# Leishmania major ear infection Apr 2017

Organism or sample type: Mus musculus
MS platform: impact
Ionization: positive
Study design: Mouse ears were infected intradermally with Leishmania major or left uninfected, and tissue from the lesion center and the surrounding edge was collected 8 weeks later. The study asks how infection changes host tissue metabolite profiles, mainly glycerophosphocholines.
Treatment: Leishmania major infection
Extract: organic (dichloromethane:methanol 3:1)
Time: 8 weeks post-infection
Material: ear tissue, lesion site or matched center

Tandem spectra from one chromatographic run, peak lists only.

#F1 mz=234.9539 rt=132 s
84.090 6
84.964 20
103.026 6
105.041 6
114.973 7
120.084 7
141.059 6
144.989 7
149.020 6
151.929 8
164.025 7
164.993 6
174.984 5
178.921 8
180.081 7
191.108 8
193.918 7
198.932 9
200.995 6
201.929 21
203.941 25
204.940 18
216.923 5
216.946 31
219.938 5
231.917 6
231.949 15
234.956 100

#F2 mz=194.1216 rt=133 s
84.969 5
105.049 12
107.055 71
119.006 4
135.049 100
136.050 6
142.988 4
194.122 22

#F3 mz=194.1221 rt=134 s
74.936 6
79.059 10
82.022 9
84.051 7
84.966 7
95.093 6
98.067 6
100.032 6
101.037 9
104.968 5
105.006 9
107.057 43
108.063 7
108.079 7
112.006 8
112.098 8
121.079 6
129.049 11
133.105 6
135.024 7
135.048 100
147.058 8
148.123 11
170.008 7
173.012 5
174.988 14
186.943 13
194.123 59

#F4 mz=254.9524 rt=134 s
81.054 11
84.088 43
86.102 32
88.047 13
98.998 13
101.944 11
120.086 15
122.075 16
130.090 22
131.017 11
139.056 15
169.087 13
178.928 19
186.069 13
186.937 16
192.996 16
201.922 14
203.943 19
204.947 17
212.918 20
213.922 15
218.941 16
234.906 12
234.955 100
235.941 15
235.959 17
236.951 19
252.960 46

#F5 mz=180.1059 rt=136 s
77.050 6
79.060 5
84.965 6
93.076 12
95.057 4
102.984 4
103.061 31
120.087 100
121.077 7
135.072 4
174.988 6
176.987 4

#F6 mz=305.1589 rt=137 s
81.076 22
84.051 15
84.088 30
86.107 52
91.061 12
92.059 10
95.072 26
107.054 12
110.077 60
112.094 13
129.106 23
131.079 11
132.084 18
139.998 10
163.037 11
166.074 12
181.020 15
187.066 10
215.044 15
226.924 12
236.955 11
245.898 48
263.910 60
264.863 13
267.049 12
290.905 11
300.189 14
305.161 100

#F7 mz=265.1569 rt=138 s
83.069 8
86.100 8
91.061 9
103.058 8
106.036 12
110.077 9
118.065 10
119.043 9
119.993 10
120.058 8
120.087 100
121.090 16
122.066 9
125.008 8
150.000 9
154.067 8
156.971 10
158.021 8
161.962 9
168.979 8
170.021 8
181.026 8
185.113 9
207.160 10
212.928 12
221.109 11
222.988 8
261.133 11

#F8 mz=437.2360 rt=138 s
84.051 3
84.088 18
85.090 3
86.105 7
87.061 2
95.066 3
98.993 3
110.076 8
112.095 2
120.087 14
121.091 2
125.008 2
129.108 6
130.058 2
130.075 2
130.115 2
143.086 3
165.082 2
182.092 2
184.078 3
191.083 2
196.090 3
225.056 2
275.129 2
296.177 2
368.880 2
430.678 2
437.237 100

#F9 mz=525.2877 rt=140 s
83.055 3
84.051 4
84.087 8
86.104 18
91.060 3
101.077 3
110.077 11
120.087 6
126.063 2
129.107 4
131.016 2
136.081 4
159.089 5
166.063 2
169.137 2
170.066 2
171.114 5
177.103 3
184.078 5
185.096 3
197.134 2
207.105 2
235.106 2
267.130 2
290.071 2
355.160 2
499.214 2
525.289 100

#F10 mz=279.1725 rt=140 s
84.087 8
86.104 35
88.030 22
91.061 12
99.988 6
103.060 12
104.060 6
107.008 5
114.981 6
118.062 5
120.086 100
121.088 9
124.999 9
126.110 6
132.087 6
136.084 6
151.052 6
168.018 8
169.936 9
183.040 5
183.912 9
185.053 5
203.941 10
204.949 9
207.143 5
213.925 8
216.046 5
231.938 6

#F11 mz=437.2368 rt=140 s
81.042 4
81.078 8
82.069 5
84.052 10
84.089 9
86.103 32
98.986 4
102.060 6
103.061 4
115.065 5
120.085 12
125.005 5
129.108 8
156.044 5
164.077 4
172.112 4
184.077 15
185.027 5
231.074 5
238.980 4
243.071 4
252.135 4
310.167 4
368.902 6
375.120 5
393.101 4
431.177 4
437.235 100

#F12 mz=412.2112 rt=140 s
81.078 6
83.091 5
84.051 10
84.088 7
86.104 49
97.070 6
98.991 13
103.060 5
104.113 12
105.050 5
120.087 14
121.084 5
125.005 30
127.041 5
129.108 7
184.078 100
185.104 4
368.886 5

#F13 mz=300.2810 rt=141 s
83.058 11
84.087 22
86.105 16
91.063 15
95.064 14
95.093 16
111.072 22
129.080 11
136.934 12
140.148 45
148.116 12
153.093 19
165.091 27
179.111 20
193.120 19
203.114 12
209.153 85
210.152 13
211.078 12
219.140 13
231.060 18
235.136 14
235.170 100
259.171 27
261.184 28
263.741 13
275.194 40
300.283 23

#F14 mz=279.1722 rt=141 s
85.056 7
86.104 32
88.027 11
93.056 6
94.071 6
97.072 6
103.060 25
120.086 100
121.095 9
125.097 9
128.065 6
128.976 11
132.058 8
132.093 8
134.076 6
145.097 6
166.069 11
166.092 13
168.929 7
169.938 6
183.017 6
202.957 8
204.946 7
206.056 8
209.064 8
213.882 6
222.013 7
235.946 6

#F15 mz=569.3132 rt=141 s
84.051 9
84.087 17
86.103 16
104.114 6
110.080 9
111.062 5
115.095 4
120.086 18
125.003 5
129.108 11
130.072 6
136.083 8
155.113 5
159.097 6
177.071 8
180.206 4
212.143 6
225.073 4
255.058 4
267.193 5
286.895 4
307.116 4
308.050 4
323.145 5
351.129 4
440.443 4
567.318 7
569.317 100

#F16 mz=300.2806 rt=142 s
81.077 14
83.093 24
84.088 35
85.058 19
86.105 9
94.047 11
98.102 9
111.073 15
125.112 9
127.077 30
134.077 18
139.075 11
140.148 79
153.094 16
165.092 28
171.130 22
179.108 25
209.154 100
219.141 9
235.169 84
236.176 21
248.942 10
259.169 22
261.187 32
263.737 20
264.241 14
275.198 45
300.280 82

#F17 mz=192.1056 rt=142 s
95.066 2
98.039 3
103.062 3
103.136 3
106.072 5
107.080 8
108.086 21
109.095 5
117.066 6
121.109 3
122.066 3
122.105 2
123.064 3
127.993 2
128.997 3
131.004 2
132.083 3
133.074 3
134.067 26
135.046 12
148.084 4
149.088 16
150.095 45
155.064 3
174.098 2
181.081 3
189.038 3
192.106 100

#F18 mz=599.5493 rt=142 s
83.057 6
84.052 15
84.088 8
86.102 20
89.066 6
110.077 13
120.085 12
121.088 5
129.107 5
136.082 7
138.130 5
140.148 53
141.153 6
143.089 8
201.089 9
209.160 5
235.173 6
305.156 5
331.164 5
348.295 13
349.292 8
374.300 7
413.830 6
460.417 24
486.432 16
487.436 11
597.351 19
599.547 100

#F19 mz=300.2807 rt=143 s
81.077 55
83.092 13
84.089 33
93.075 10
95.095 10
109.079 11
110.076 11
121.109 9
123.121 10
127.079 28
134.076 33
139.077 10
140.149 85
153.092 26
165.096 11
176.099 11
177.094 11
179.107 35
193.130 15
209.154 77
235.169 100
236.168 15
259.165 19
261.186 27
263.743 16
264.238 11
275.201 19
300.279 75

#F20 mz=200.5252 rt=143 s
79.062 21
81.077 40
82.077 19
84.088 27
84.969 50
85.059 28
86.077 23
86.102 21
90.953 27
95.092 47
103.067 18
108.049 23
110.063 21
110.981 21
114.980 26
123.122 61
128.959 30
134.074 53
140.099 19
158.968 28
159.070 41
163.153 30
171.129 38
176.095 18
176.984 100
179.108 38
193.123 23
195.004 22

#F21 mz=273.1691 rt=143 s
81.081 14
83.057 5
85.036 10
97.034 6
110.959 5
125.005 16
125.099 6
138.050 6
139.010 6
141.079 6
147.007 7
148.060 5
154.954 9
157.020 8
164.061 9
168.990 5
170.004 7
201.976 6
202.976 8
205.883 5
207.061 8
216.101 7
219.997 6
233.045 5
234.957 20
252.961 17
271.156 8
273.169 100

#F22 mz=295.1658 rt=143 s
82.078 5
84.088 5
84.964 8
91.062 8
93.053 41
93.076 9
95.067 9
95.094 10
99.083 8
119.060 6
120.088 11
121.045 78
125.003 7
132.075 5
133.039 6
134.104 6
137.053 11
139.056 100
140.039 5
140.061 13
157.017 7
165.111 5
178.061 5
181.060 5
191.064 7
216.994 5
293.135 5
295.168 33

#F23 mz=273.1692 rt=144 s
86.104 28
93.069 28
102.971 15
110.076 15
111.049 34
115.059 14
119.088 16
124.072 15
140.013 15
148.065 14
148.887 15
167.116 15
169.095 14
172.995 15
183.123 22
187.076 15
191.009 15
193.039 22
193.057 16
198.938 18
216.943 15
220.068 17
220.113 17
222.050 15
234.956 59
248.936 18
252.962 18
273.170 100

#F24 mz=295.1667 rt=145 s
93.050 15
95.067 13
105.075 18
111.050 12
111.089 18
118.996 11
121.045 68
132.073 13
135.004 22
137.051 51
139.054 100
157.019 15
164.108 11
167.076 12
173.011 11
174.003 11
174.999 11
183.002 11
193.038 14
194.938 11
215.027 15
227.070 15
230.933 14
238.221 12
246.058 16
273.087 11
282.928 12
293.161 12

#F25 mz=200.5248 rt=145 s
79.057 42
83.096 44
84.087 46
94.073 35
97.066 43
103.070 41
104.068 31
110.052 34
114.975 32
116.979 41
125.007 70
136.970 42
137.054 40
137.102 37
158.971 34
159.100 33
164.007 38
168.951 34
173.001 46
174.991 62
175.026 32
176.985 100
182.014 57
187.002 77
189.004 48
191.033 32
194.993 62
196.992 33

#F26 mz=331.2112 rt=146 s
79.059 4
83.012 3
83.057 4
84.086 8
84.968 4
86.104 6
104.113 5
121.050 3
154.944 6
157.024 3
166.949 7
170.964 5
174.074 3
175.029 3
184.077 8
190.888 3
191.050 3
196.964 3
203.088 3
213.087 3
216.971 4
251.925 3
254.079 3
290.896 4
318.356 3
329.161 5
329.199 10
331.211 100

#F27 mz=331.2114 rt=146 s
81.077 8
84.086 5
91.061 5
93.051 6
98.983 4
121.047 7
125.004 6
137.003 5
166.954 4
176.948 4
183.073 4
184.080 4
184.960 5
185.049 6
197.028 4
201.086 7
204.979 4
216.981 10
221.117 5
224.929 5
231.000 5
242.966 4
252.951 5
280.991 4
281.124 4
329.161 4
329.194 13
331.211 100

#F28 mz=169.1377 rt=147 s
78.023 9
79.004 23
79.062 32
81.078 49
84.966 100
85.970 18
86.966 16
86.999 9
91.061 16
92.020 14
97.014 36
100.035 9
102.976 24
109.072 18
110.981 9
115.012 8
115.061 8
116.992 8
123.087 23
132.973 8
133.982 9
134.945 7
139.017 9
142.987 18
143.056 8
146.998 17
152.955 10
163.029 8

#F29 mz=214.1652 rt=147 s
75.050 8
77.012 20
77.048 10
79.029 41
80.057 16
83.092 9
84.967 100
85.036 8
88.995 19
92.049 8
92.067 9
93.068 9
96.998 8
97.040 13
98.057 8
99.066 8
102.043 8
102.975 12
108.052 35
120.083 14
123.004 10
123.045 10
125.984 10
149.010 9
153.013 11
156.013 15
160.005 8
170.057 20

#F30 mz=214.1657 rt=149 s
75.034 16
79.028 45
79.063 11
80.056 13
81.054 10
84.967 100
92.056 69
93.063 21
104.056 10
107.067 11
108.048 29
109.075 14
121.035 20
121.073 16
124.031 10
132.051 13
153.955 11
158.088 11
170.054 18
174.147 13
176.967 12
186.035 10
193.034 15
193.133 11
197.119 11
197.969 13
202.031 12
212.038 31

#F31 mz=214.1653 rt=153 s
75.034 30
77.010 19
77.046 15
79.029 100
80.033 17
81.005 12
84.965 60
93.027 15
93.041 13
97.001 16
97.033 20
97.074 16
99.070 9
102.974 13
104.039 12
107.063 10
107.091 10
109.106 29
120.984 10
132.055 11
132.985 12
135.949 10
139.085 10
148.070 10
158.008 9
191.147 10
196.088 11
197.018 12

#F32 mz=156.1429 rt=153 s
77.001 14
80.029 9
81.011 14
85.071 9
86.012 69
88.974 12
92.063 11
92.952 16
95.014 100
95.090 8
96.017 12
103.010 11
104.018 27
104.036 12
110.079 8
110.964 10
116.982 10
117.967 8
124.053 9
133.082 14
134.983 13
138.072 11
138.952 10
142.022 11
142.068 18
145.020 10
151.979 8
152.975 10

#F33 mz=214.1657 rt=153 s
75.033 21
77.014 10
79.028 100
80.029 11
81.076 8
84.967 34
86.009 7
87.032 6
92.061 6
92.978 6
93.045 8
95.023 22
95.092 10
98.981 8
99.066 7
102.048 6
107.100 6
115.066 8
117.079 14
119.093 8
123.087 10
133.021 6
161.051 8
163.121 6
165.003 8
175.034 9
187.054 7
197.031 7

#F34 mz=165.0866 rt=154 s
77.006 10
84.966 100
86.011 24
95.017 9
95.959 6
98.015 9
102.974 14
106.051 6
107.067 6
109.082 8
113.139 6
116.970 7
120.972 7
120.991 10
121.038 7
124.090 14
125.993 7
127.015 6
129.005 9
129.951 7
131.008 5
135.981 7
141.003 7
144.000 8
148.964 5
149.053 5
151.077 9
159.054 6

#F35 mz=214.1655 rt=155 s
75.032 23
77.048 15
79.029 100
81.076 23
84.966 73
91.061 14
93.046 18
97.036 16
97.056 19
99.068 17
102.975 17
104.019 11
107.023 12
108.053 10
109.107 10
115.021 10
117.078 29
125.995 14
127.037 14
132.993 10
133.978 12
143.046 12
150.965 12
155.132 14
173.136 17
191.149 27
195.000 10
214.169 14

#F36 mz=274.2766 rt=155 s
84.090 9
84.968 3
85.108 4
88.082 18
91.056 3
95.015 6
95.092 4
102.098 9
106.092 9
106.960 3
138.041 5
139.008 6
153.027 5
171.066 3
187.897 3
194.838 4
197.056 4
216.198 4
226.175 4
230.252 4
234.950 7
235.030 3
235.116 3
241.909 3
243.061 3
252.971 3
256.267 10
274.278 100

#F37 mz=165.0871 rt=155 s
75.049 8
81.080 12
84.966 100
86.005 10
89.993 11
94.950 7
95.014 69
96.016 10
102.975 26
104.058 8
105.007 8
105.074 12
107.023 11
107.066 9
109.006 9
120.988 13
121.072 10
129.994 8
133.073 9
134.984 9
141.076 8
142.068 10
147.042 13
150.976 17
151.030 9
151.080 9
152.992 22
155.091 8

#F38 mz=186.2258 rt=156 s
76.958 10
79.030 13
81.045 16
84.966 41
85.971 12
86.010 26
88.942 12
93.076 15
94.972 24
95.021 19
95.086 14
97.997 14
99.034 19
100.952 10
109.000 14
109.056 15
110.040 11
111.084 10
116.976 77
117.988 43
118.972 38
126.965 12
134.989 17
135.025 14
141.015 15
152.972 10
172.967 11
186.228 100

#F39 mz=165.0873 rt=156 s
76.994 6
77.007 5
84.967 100
85.001 6
86.006 10
95.017 12
95.091 5
97.958 5
98.020 8
102.975 13
102.999 6
112.040 6
114.990 7
115.968 8
118.974 5
119.080 7
120.976 7
122.100 5
123.038 6
124.091 10
124.971 5
133.065 6
138.988 5
142.988 7
144.037 5
149.051 5
150.980 5
152.996 6

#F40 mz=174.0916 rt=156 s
77.007 14
79.027 8
86.012 92
87.010 12
91.029 9
95.015 100
95.090 10
96.020 12
99.014 13
102.026 9
103.013 11
108.993 9
116.006 9
116.981 16
131.059 9
132.000 11
134.000 9
134.075 9
134.982 24
145.112 10
151.076 12
151.982 10
152.987 9
154.089 14
163.089 11
166.062 9
167.041 9
169.036 10

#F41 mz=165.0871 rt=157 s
76.104 4
77.011 16
84.966 100
86.013 23
95.017 49
100.036 16
102.023 13
102.973 23
103.012 19
104.946 10
107.065 5
107.080 9
107.090 9
108.087 12
118.071 9
118.989 8
119.093 16
120.047 13
124.094 24
129.003 12
133.067 7
134.979 18
136.967 6
139.054 11
141.011 13
143.087 7
145.957 8
151.076 10

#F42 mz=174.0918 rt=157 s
77.011 10
79.029 23
85.955 11
85.997 9
86.011 43
88.999 7
95.015 100
95.068 7
96.017 9
97.997 12
102.955 7
117.078 12
118.992 10
121.038 9
122.025 23
123.089 10
125.066 11
142.072 35
145.020 7
146.054 8
150.021 20
151.081 21
152.995 9
159.026 10
160.009 7
163.034 7
163.960 8
170.999 9

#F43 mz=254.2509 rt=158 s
81.075 67
83.092 16
86.108 10
91.061 20
95.077 13
95.092 25
104.037 11
105.049 18
105.074 14
106.086 12
107.089 15
111.045 12
125.010 14
127.039 12
133.071 9
134.984 9
136.002 15
158.975 9
159.098 11
161.101 21
179.116 16
183.183 11
224.240 14
226.225 17
229.078 11
236.239 15
250.914 10
254.253 100

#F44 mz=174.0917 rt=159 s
77.007 11
79.031 8
79.061 8
86.010 95
88.019 13
91.068 9
93.019 16
95.015 100
96.017 8
97.015 9
98.038 12
101.040 8
102.025 7
104.013 6
115.059 8
127.004 14
129.079 8
132.007 7
134.984 7
150.017 6
150.979 9
151.075 18
152.997 20
155.021 6
157.020 7
159.020 21
167.011 6
169.014 7

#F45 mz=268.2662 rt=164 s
79.061 62
81.076 39
82.073 18
83.091 15
84.967 26
91.061 24
93.076 17
94.073 20
95.092 37
104.105 12
105.077 31
110.104 19
115.061 12
132.969 13
145.105 14
156.892 16
157.006 19
165.049 12
187.071 12
192.915 13
206.230 12
210.930 32
216.020 12
238.260 18
240.267 23
249.097 13
250.252 21
268.269 100

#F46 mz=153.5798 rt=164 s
77.002 12
81.076 5
84.042 7
84.968 5
85.954 6
86.009 28
91.062 5
92.952 6
93.016 7
95.015 100
98.055 5
98.992 5
102.976 9
110.019 9
113.033 7
113.069 9
114.045 6
115.984 10
124.010 6
127.058 6
137.087 8
138.082 5
142.074 7
142.990 6
143.004 6
146.983 5
147.094 9
151.074 8

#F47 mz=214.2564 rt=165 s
75.034 19
77.045 9
79.028 100
84.951 9
84.965 32
87.050 8
91.063 11
93.022 10
97.039 19
103.061 9
111.000 10
117.081 9
136.962 12
140.046 9
142.000 9
143.999 9
149.143 9
153.068 10
157.006 10
157.027 17
158.996 17
162.067 9
183.152 8
190.973 10
191.148 20
194.948 10
209.162 9
214.256 61

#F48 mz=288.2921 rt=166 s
79.060 75
81.077 100
82.073 49
83.093 54
86.103 13
91.063 28
93.077 40
95.089 52
109.104 17
120.999 19
136.936 25
139.078 14
141.024 15
159.052 14
168.984 27
172.957 15
172.996 17
180.967 17
184.078 20
240.272 98
250.255 26
251.257 13
252.272 15
268.266 66
269.270 23
270.281 69
271.286 26
288.295 17

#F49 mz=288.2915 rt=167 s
79.061 28
81.077 61
82.075 26
83.094 39
85.106 22
86.104 81
87.108 32
95.092 42
104.114 71
107.093 23
118.924 26
125.005 100
136.936 35
154.948 51
162.951 30
170.199 25
172.959 22
180.964 42
184.081 61
190.970 39
226.256 29
238.254 27
240.101 65
240.272 54
267.146 26
268.266 78
269.269 61
270.284 68

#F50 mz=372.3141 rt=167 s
81.078 4
85.036 100
86.104 8
91.060 4
129.085 7
144.106 5
184.081 8
268.265 31
269.265 10
372.314 32

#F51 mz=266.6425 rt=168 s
86.103 89
91.060 11
95.093 10
98.989 34
104.114 86
107.092 39
110.984 13
116.991 17
118.927 42
123.043 15
125.005 82
128.991 34
135.083 15
136.936 84
147.000 21
154.945 100
156.053 11
162.951 21
172.957 64
179.028 13
180.961 25
184.077 86
190.966 70
198.974 39
216.985 23
217.992 16
228.979 10
240.097 27
